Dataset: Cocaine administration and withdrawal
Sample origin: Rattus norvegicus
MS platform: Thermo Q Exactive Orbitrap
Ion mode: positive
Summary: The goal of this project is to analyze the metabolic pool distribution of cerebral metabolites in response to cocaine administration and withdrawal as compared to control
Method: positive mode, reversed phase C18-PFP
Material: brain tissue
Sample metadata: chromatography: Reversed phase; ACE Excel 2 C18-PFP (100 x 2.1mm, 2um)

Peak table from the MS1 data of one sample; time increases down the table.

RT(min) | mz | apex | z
2.52 | 356.7 | 6.5e4 | -
2.52 | 593.1 | 5.2e4 | -
2.52 | 398.3 | 4.8e4 | -
2.52 | 249.2 | 4.5e4 | -
2.52 | 529.3 | 3.8e4 | -
2.52 | 528.3 | 3.2e4 | -
2.53 | 557.6 | 1.1e5 | -
2.53 | 447.9 | 1.0e5 | -
2.53 | 361.1 | 8.7e4 | 1
2.53 | 334.9 | 7.8e4 | -
2.53 | 355.7 | 7.7e4 | -
2.53 | 433.4 | 7.7e4 | 1
2.53 | 440.1 | 7.0e4 | 1
2.53 | 192.2 | 7.0e4 | -
2.53 | 452.2 | 6.4e4 | -
2.53 | 648.3 | 5.9e4 | 1
2.53 | 571.9 | 5.1e4 | -
2.53 | 381.1 | 4.5e4 | -
2.53 | 452.9 | 4.5e4 | -
2.53 | 435.4 | 4.2e4 | -
2.53 | 439.0 | 4.1e4 | -
2.53 | 659.1 | 4.0e4 | -
2.53 | 454.1 | 3.9e4 | -
2.53 | 229.1 | 3.7e4 | -
2.53 | 556.7 | 3.6e4 | -
2.53 | 566.8 | 3.3e4 | -
2.53 | 702.2 | 3.2e4 | -
2.53 | 284.2 | 3.0e4 | -
2.53 | 451.0 | 2.9e4 | -
2.53 | 285.0 | 2.9e4 | -
2.53 | 594.7 | 2.6e4 | -
2.53 | 457.7 | 2.6e4 | -
2.54 | 630.6 | 5.6e4 | -
2.54 | 432.1 | 5.4e4 | -
2.54 | 579.1 | 5.0e4 | -
2.54 | 666.4 | 4.6e4 | -
2.54 | 544.5 | 3.8e4 | -
2.54 | 736.3 | 3.6e4 | -
2.54 | 732.7 | 3.6e4 | -
2.54 | 638.7 | 3.6e4 | -
2.54 | 643.9 | 3.5e4 | -
2.54 | 389.2 | 3.1e4 | -
2.54 | 483.4 | 2.9e4 | -
2.54 | 404.4 | 2.8e4 | -
2.54 | 642.7 | 2.7e4 | -
2.54 | 286.1 | 2.6e4 | -
2.54 | 444.6 | 1.1e5 | 1
2.54 | 572.8 | 1.0e5 | -
2.54 | 577.0 | 9.1e4 | 1
2.54 | 582.9 | 8.9e4 | -
2.54 | 584.1 | 8.7e4 | -
2.54 | 587.0 | 6.4e4 | -
2.54 | 390.2 | 6.3e4 | -
2.54 | 719.3 | 5.6e4 | -
2.54 | 726.1 | 4.7e4 | -
2.54 | 374.0 | 4.6e4 | -
2.54 | 581.9 | 4.4e4 | -
2.54 | 728.7 | 4.2e4 | -
2.54 | 589.2 | 4.1e4 | -
2.54 | 456.1 | 4.1e4 | -
2.54 | 612.1 | 3.8e4 | -
2.54 | 585.9 | 3.8e4 | -
2.54 | 756.8 | 3.8e4 | -
2.54 | 788.2 | 3.8e4 | -
2.54 | 757.9 | 3.6e4 | -
2.54 | 380.2 | 3.6e4 | -
2.54 | 651.6 | 3.6e4 | -
2.54 | 561.9 | 3.5e4 | -
2.54 | 723.9 | 3.3e4 | -
2.54 | 334.2 | 3.2e4 | -
2.54 | 404.9 | 3.1e4 | -
2.54 | 855.5 | 2.8e4 | -
2.54 | 738.3 | 2.8e4 | -
2.54 | 682.6 | 2.7e4 | -
2.55 | 445.1 | 7.4e4 | -
2.55 | 351.0 | 6.6e4 | -
2.55 | 444.0 | 5.8e4 | -
2.55 | 598.8 | 5.4e4 | -
2.55 | 657.1 | 4.5e4 | -
2.55 | 588.9 | 4.4e4 | -
2.55 | 541.8 | 4.2e4 | -
2.55 | 559.8 | 4.1e4 | -
2.55 | 905.2 | 4.0e4 | -
2.55 | 560.9 | 3.7e4 | -
2.55 | 299.1 | 3.5e4 | -
2.55 | 406.1 | 3.5e4 | -
2.55 | 580.9 | 3.4e4 | -
2.55 | 675.0 | 3.2e4 | -
2.55 | 623.8 | 2.6e4 | -
2.56 | 591.0 | 8.5e4 | -
2.56 | 589.9 | 8.5e4 | -
2.56 | 110.2 | 5.8e4 | -
2.56 | 600.9 | 5.6e4 | -
2.56 | 217.1 | 5.1e4 | -
2.56 | 802.9 | 4.8e4 | -
2.56 | 384.2 | 4.5e4 | -
2.56 | 602.8 | 4.2e4 | -
2.56 | 713.8 | 3.7e4 | 1
2.56 | 593.8 | 3.3e4 | -
2.56 | 596.1 | 3.2e4 | -
2.56 | 768.3 | 3.2e4 | -
2.56 | 664.8 | 2.7e4 | -
2.57 | 481.2 | 7.2e4 | -
2.57 | 605.2 | 4.8e4 | -
2.57 | 616.2 | 4.2e4 | 1
2.57 | 245.0 | 3.9e4 | -
2.57 | 767.2 | 3.8e4 | -
2.57 | 609.1 | 3.7e4 | -
2.57 | 386.7 | 3.4e4 | -
2.57 | 908.5 | 3.3e4 | -
2.57 | 712.9 | 3.3e4 | -
2.57 | 789.7 | 2.7e4 | -
2.57 | 431.3 | 2.7e4 | -
2.57 | 796.6 | 2.6e4 | -
2.57 | 302.0 | 5.9e4 | -
2.57 | 316.1 | 5.8e4 | 1
2.57 | 318.4 | 5.2e4 | -
2.57 | 453.6 | 4.6e4 | -
2.57 | 653.7 | 4.6e4 | -
2.57 | 706.7 | 3.4e4 | -
2.57 | 603.9 | 3.3e4 | -
2.57 | 456.6 | 3.1e4 | -
2.57 | 216.2 | 3.0e4 | -
2.57 | 658.1 | 3.0e4 | -
2.57 | 573.6 | 2.7e4 | -
2.57 | 611.2 | 2.7e4 | -
2.58 | 393.2 | 5.6e4 | 1
2.58 | 319.0 | 3.7e4 | -
2.59 | 710.9 | 9.3e4 | -
2.59 | 400.9 | 6.1e4 | -
2.59 | 947.8 | 4.2e4 | -
2.59 | 510.0 | 3.6e4 | -
2.59 | 158.2 | 3.5e4 | -
2.59 | 785.2 | 3.2e4 | 1
2.59 | 763.4 | 3.2e4 | -
2.60 | 413.3 | 7.8e4 | -
2.60 | 453.8 | 7.2e4 | -
2.60 | 311.3 | 6.1e4 | -
2.60 | 755.2 | 5.7e4 | -
2.60 | 756.0 | 5.2e4 | -
2.60 | 717.4 | 3.7e4 | -
2.60 | 583.6 | 2.6e4 | -
2.61 | 663.4 | 5.7e4 | -
2.61 | 622.9 | 5.3e4 | -
2.61 | 312.3 | 4.0e4 | -
2.61 | 194.1 | 4.7e4 | -
2.61 | 948.8 | 3.4e4 | 1
2.61 | 717.1 | 3.4e4 | -
2.61 | 932.5 | 3.1e4 | -
2.62 | 852.7 | 5.3e4 | 1
2.62 | 899.8 | 3.7e4 | -
2.62 | 333.1 | 3.4e4 | -
2.62 | 619.5 | 2.8e4 | -
2.63 | 195.1 | 8.0e4 | -
2.63 | 725.1 | 7.3e4 | -
2.63 | 427.0 | 6.4e4 | -
2.63 | 295.2 | 5.7e4 | -
2.63 | 580.4 | 5.0e4 | -
2.63 | 526.3 | 4.5e4 | -
2.63 | 570.4 | 4.3e4 | -
2.63 | 691.6 | 3.8e4 | -
2.63 | 601.4 | 3.8e4 | -
2.63 | 349.3 | 3.6e4 | -
2.63 | 514.8 | 3.2e4 | -
2.63 | 721.2 | 2.8e4 | -
2.63 | 209.1 | 7.0e4 | -
2.63 | 327.2 | 3.9e4 | -
2.63 | 527.0 | 3.5e4 | -
2.64 | 375.2 | 6.8e4 | 1
2.64 | 199.0 | 5.4e4 | -
2.64 | 580.1 | 4.9e4 | -
2.64 | 161.1 | 2.9e4 | -
2.65 | 529.7 | 1.0e5 | 1
2.65 | 834.6 | 7.4e4 | -
2.65 | 502.4 | 7.4e4 | -
2.65 | 565.5 | 4.0e4 | -
2.65 | 224.1 | 4.0e4 | -
2.65 | 651.0 | 5.6e4 | -
2.65 | 539.7 | 4.2e4 | -
2.65 | 173.1 | 4.1e4 | -
2.65 | 523.5 | 3.0e4 | -
2.65 | 248.1 | 2.9e4 | -
2.65 | 836.1 | 2.7e4 | -
2.66 | 212.2 | 5.3e4 | -
2.66 | 391.2 | 3.0e4 | -
2.66 | 392.3 | 2.6e4 | -
2.67 | 251.1 | 1.1e5 | 1
2.67 | 563.9 | 8.3e4 | -
2.67 | 751.3 | 4.4e4 | -
2.67 | 651.4 | 3.5e4 | -
2.67 | 690.3 | 3.0e4 | -
2.67 | 678.1 | 2.9e4 | -
2.67 | 671.8 | 2.7e4 | -
2.67 | 597.9 | 8.3e4 | -
2.67 | 644.1 | 8.0e4 | -
2.67 | 430.2 | 4.4e4 | -
2.67 | 429.5 | 3.7e4 | -
2.67 | 528.9 | 3.4e4 | -
2.67 | 765.9 | 3.2e4 | -
2.67 | 587.9 | 2.9e4 | -
2.67 | 859.8 | 2.8e4 | -
2.67 | 621.5 | 2.6e4 | -
2.68 | 451.8 | 9.1e4 | 1
2.68 | 231.9 | 5.5e4 | -
2.68 | 267.3 | 4.9e4 | -
2.68 | 330.9 | 3.6e4 | -
2.68 | 313.0 | 3.0e4 | -
2.68 | 850.7 | 2.8e4 | -
2.69 | 230.9 | 1.0e5 | -
2.69 | 898.9 | 7.7e4 | -
2.69 | 722.7 | 6.0e4 | -
2.69 | 156.2 | 5.5e4 | -
2.69 | 460.9 | 4.9e4 | 1
2.69 | 721.8 | 4.2e4 | -
2.69 | 771.1 | 3.8e4 | -
2.69 | 856.5 | 2.8e4 | -
2.69 | 388.3 | 2.8e4 | -
2.69 | 398.0 | 9.3e4 | -
2.69 | 154.2 | 9.3e4 | -
2.69 | 259.8 | 7.9e4 | -
2.69 | 931.1 | 6.8e4 | -
2.69 | 369.8 | 6.4e4 | -
2.69 | 352.9 | 3.9e4 | -
2.69 | 82.9 | 3.8e4 | -
2.69 | 959.1 | 3.8e4 | -
2.69 | 724.8 | 3.2e4 | 1
2.69 | 301.2 | 3.1e4 | -
2.69 | 849.5 | 2.7e4 | -
2.69 | 371.7 | 2.6e4 | -
2.70 | 350.9 | 9.3e4 | 1
2.70 | 919.4 | 6.8e4 | 1
2.70 | 350.0 | 5.5e4 | -
2.70 | 994.4 | 5.1e4 | -
2.70 | 895.9 | 3.7e4 | -
2.70 | 261.9 | 3.1e4 | -
2.70 | 670.7 | 2.8e4 | -
2.70 | 576.0 | 2.7e4 | -
2.71 | 940.3 | 6.4e4 | -
2.71 | 939.4 | 5.7e4 | -
2.71 | 747.4 | 5.5e4 | -
2.71 | 718.8 | 5.4e4 | -
2.71 | 877.2 | 5.3e4 | -
2.71 | 937.5 | 4.2e4 | -
2.71 | 660.8 | 3.5e4 | -
2.71 | 995.0 | 3.4e4 | -
2.71 | 976.2 | 3.1e4 | 1
2.71 | 964.5 | 2.9e4 | -
2.71 | 957.8 | 2.6e4 | -
2.71 | 466.4 | 9.3e4 | -
2.71 | 712.3 | 4.3e4 | -
2.71 | 802.9 | 3.9e4 | -
2.72 | 735.8 | 6.7e4 | -
2.72 | 701.1 | 6.6e4 | -
2.72 | 947.4 | 6.6e4 | -
2.72 | 558.5 | 5.1e4 | -
2.72 | 680.2 | 4.8e4 | -
2.72 | 865.3 | 3.8e4 | 1
2.72 | 667.3 | 3.4e4 | 1
2.72 | 578.1 | 3.0e4 | -
2.72 | 711.5 | 3.0e4 | -
2.72 | 752.4 | 2.6e4 | -
2.73 | 554.9 | 9.7e4 | 1
2.73 | 697.0 | 9.1e4 | -
2.73 | 865.7 | 8.7e4 | 1
2.73 | 662.5 | 7.7e4 | -
2.73 | 527.1 | 7.3e4 | -
2.73 | 719.1 | 5.1e4 | -
2.73 | 892.7 | 4.8e4 | -
2.73 | 720.1 | 4.8e4 | -
2.73 | 659.0 | 4.5e4 | -
2.73 | 659.6 | 4.3e4 | -
2.73 | 921.0 | 4.1e4 | -
2.73 | 466.6 | 4.0e4 | -
2.73 | 714.3 | 3.9e4 | 1
2.73 | 721.3 | 3.8e4 | -
2.73 | 691.7 | 3.7e4 | -
2.73 | 680.7 | 3.5e4 | -
2.73 | 708.0 | 3.4e4 | -
2.73 | 577.3 | 3.4e4 | -
2.73 | 596.1 | 3.3e4 | -
2.73 | 757.2 | 3.1e4 | -
2.73 | 881.6 | 3.0e4 | -
2.73 | 529.7 | 2.8e4 | -
2.73 | 962.4 | 2.8e4 | -
2.73 | 703.1 | 2.7e4 | -
2.73 | 574.4 | 2.7e4 | -
2.73 | 407.3 | 2.7e4 | -
2.73 | 503.3 | 9.1e4 | -
2.73 | 907.9 | 5.8e4 | -
2.73 | 681.5 | 5.0e4 | -
2.73 | 457.3 | 4.5e4 | -
2.73 | 954.3 | 4.1e4 | 1
2.73 | 543.5 | 4.1e4 | -
2.73 | 728.3 | 3.2e4 | -
2.73 | 794.8 | 3.0e4 | -
2.73 | 561.8 | 2.9e4 | -
2.73 | 726.5 | 2.7e4 | -
2.73 | 863.9 | 2.7e4 | -
2.74 | 524.8 | 9.5e4 | -
2.74 | 536.1 | 8.9e4 | -
2.74 | 618.5 | 8.7e4 | -
2.74 | 739.7 | 8.2e4 | -
2.74 | 672.5 | 8.2e4 | -
2.74 | 815.1 | 7.8e4 | 1
2.74 | 557.6 | 4.4e4 | -
2.74 | 665.9 | 3.8e4 | -
2.74 | 837.0 | 3.7e4 | -
2.74 | 748.9 | 3.4e4 | -
2.74 | 619.1 | 3.1e4 | -
2.75 | 660.4 | 1.1e5 | 1
2.75 | 789.7 | 4.7e4 | -
2.75 | 824.1 | 3.9e4 | -
2.75 | 239.2 | 2.7e4 | -
2.75 | 238.2 | 8.9e4 | -
2.75 | 594.9 | 5.8e4 | -
2.75 | 373.1 | 4.2e4 | -
2.75 | 792.1 | 3.7e4 | -
2.75 | 334.2 | 3.4e4 | -
2.75 | 840.8 | 3.1e4 | -
2.75 | 332.1 | 3.1e4 | -
2.75 | 240.2 | 3.1e4 | -
2.75 | 737.2 | 2.8e4 | -
2.75 | 829.4 | 2.6e4 | -
2.76 | 538.5 | 8.0e4 | -
2.76 | 323.2 | 7.5e4 | 1
2.76 | 643.2 | 4.4e4 | -
2.76 | 622.4 | 4.0e4 | -
2.76 | 848.6 | 3.9e4 | -
2.76 | 396.8 | 3.0e4 | -
2.76 | 206.2 | 2.8e4 | -
2.76 | 518.2 | 2.8e4 | -
2.77 | 237.2 | 4.0e4 | -
2.77 | 613.4 | 2.7e4 | -
2.77 | 928.7 | 2.6e4 | -
2.77 | 178.1 | 8.2e4 | -
2.77 | 161.1 | 7.3e4 | -
2.77 | 619.7 | 7.2e4 | -
2.77 | 473.1 | 6.3e4 | 1
2.77 | 753.2 | 4.7e4 | -
2.77 | 653.1 | 3.6e4 | -
2.77 | 624.6 | 3.2e4 | -
2.77 | 731.5 | 3.0e4 | -
2.77 | 208.1 | 3.0e4 | -
2.77 | 663.6 | 2.9e4 | -
2.77 | 451.1 | 2.9e4 | 1
2.77 | 757.4 | 2.7e4 | -
2.77 | 207.0 | 2.7e4 | -
2.77 | 625.3 | 2.7e4 | -
2.77 | 612.4 | 2.6e4 | -
2.78 | 986.0 | 1.1e5 | -
2.78 | 803.5 | 1.0e5 | -
2.78 | 563.6 | 6.9e4 | 1
2.78 | 521.9 | 6.5e4 | 1
2.78 | 751.2 | 5.1e4 | -
2.78 | 842.1 | 4.7e4 | -
2.78 | 742.7 | 3.4e4 | -
2.78 | 739.1 | 3.3e4 | -
2.78 | 898.5 | 3.1e4 | -
2.78 | 987.5 | 3.0e4 | -
2.78 | 601.8 | 2.9e4 | -
2.78 | 816.8 | 2.9e4 | -
2.78 | 932.1 | 2.8e4 | -
2.78 | 513.5 | 2.7e4 | -
2.79 | 727.4 | 1.1e5 | -
2.79 | 872.7 | 6.2e4 | -
2.79 | 729.8 | 3.2e4 | -
2.79 | 533.7 | 2.9e4 | -
2.79 | 749.9 | 2.7e4 | -
2.80 | 873.7 | 7.6e4 | -
2.80 | 215.9 | 6.4e4 | -
2.80 | 340.3 | 5.6e4 | 1
2.80 | 165.1 | 5.3e4 | -
2.80 | 371.3 | 4.9e4 | 1
2.80 | 664.5 | 3.7e4 | -
2.80 | 430.3 | 3.5e4 | -
2.80 | 499.2 | 3.2e4 | -
2.80 | 861.7 | 2.6e4 | -
2.80 | 698.0 | 1.0e5 | 1
2.80 | 574.6 | 9.9e4 | 1
2.80 | 524.0 | 9.6e4 | -
2.80 | 665.4 | 7.6e4 | -
2.80 | 980.6 | 5.7e4 | -
2.80 | 882.0 | 5.3e4 | -
2.80 | 768.2 | 4.9e4 | 1
2.80 | 610.3 | 4.3e4 | -
2.80 | 699.8 | 4.2e4 | -
2.80 | 561.4 | 3.9e4 | -
2.80 | 971.7 | 3.3e4 | -
2.80 | 974.7 | 2.9e4 | -
2.80 | 588.6 | 2.8e4 | -
2.80 | 583.2 | 2.6e4 | -
2.81 | 673.0 | 9.1e4 | -
2.81 | 550.3 | 5.9e4 | -
2.81 | 693.4 | 5.8e4 | -
2.81 | 868.9 | 5.4e4 | -
2.81 | 509.3 | 5.0e4 | -
2.81 | 896.6 | 4.6e4 | -
2.81 | 728.4 | 3.9e4 | -
2.81 | 709.4 | 3.7e4 | -
2.81 | 315.2 | 3.3e4 | -
